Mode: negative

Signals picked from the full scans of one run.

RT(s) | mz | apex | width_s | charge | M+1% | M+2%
979 | 321.217 | 1.6e1 | 3 | - | - | -
980 | 916.686 | 3.8e1 | 4 | - | - | -
980 | 656.512 | 3.6e1 | 4 | - | - | -
980 | 1136.826 | 1.8e1 | 4 | - | - | -
980 | 1051.772 | 1.7e1 | 4 | - | - | -
980 | 782.406 | 1.5e1 | 3 | - | - | -
980 | 795.588 | 1.3e1 | 6 | - | - | -
980 | 1014.534 | 1.2e1 | 7 | - | - | -
980 | 888.679 | 5.7e1 | 14 | - | - | -
980 | 915.666 | 5.4e1 | 12 | - | - | -
980 | 630.394 | 2.1e1 | 6 | - | - | -
980 | 766.428 | 1.9e1 | 3 | - | - | -
980 | 184.867 | 1.6e1 | 4 | - | - | -
981 | 485.287 | 5.0e1 | 7 | - | - | -
981 | 713.159 | 3.0e1 | 4 | - | - | -
981 | 264.161 | 1.6e1 | 4 | - | - | -
981 | 155.864 | 1.3e1 | 5 | - | - | -
981 | 846.358 | 3.0e1 | 7 | - | - | -
981 | 492.105 | 2.9e1 | 3 | - | - | -
981 | 1029.543 | 2.4e1 | 7 | - | - | -
981 | 918.691 | 2.0e1 | 7 | - | - | -
981 | 687.481 | 1.8e1 | 2 | - | - | -
982 | 699.512 | 4.0e1 | 6 | - | - | -
982 | 917.666 | 3.9e1 | 4 | - | - | -
982 | 775.431 | 1.5e1 | 4 | - | - | -
982 | 925.687 | 1.0e1 | 6 | - | - | -
982 | 221.841 | 4.1e1 | 4 | - | - | -
982 | 846.604 | 3.9e1 | 6 | - | - | -
982 | 1049.790 | 3.2e1 | 4 | - | - | -
982 | 134.862 | 2.6e1 | 8 | - | - | -
982 | 931.657 | 2.2e1 | 3 | - | - | -
982 | 886.650 | 1.7e1 | 4 | - | - | -
983 | 888.670 | 5.4e1 | 5 | - | - | -
983 | 809.380 | 5.1e1 | 3 | - | - | -
983 | 132.865 | 2.8e1 | 6 | - | - | -
983 | 151.876 | 1.5e1 | 5 | - | - | -
983 | 776.401 | 1.2e1 | 3 | - | - | -
983 | 219.846 | 5.5e1 | 10 | - | - | -
983 | 482.333 | 4.6e1 | 4 | - | - | -
983 | 406.264 | 4.3e1 | 8 | - | - | -
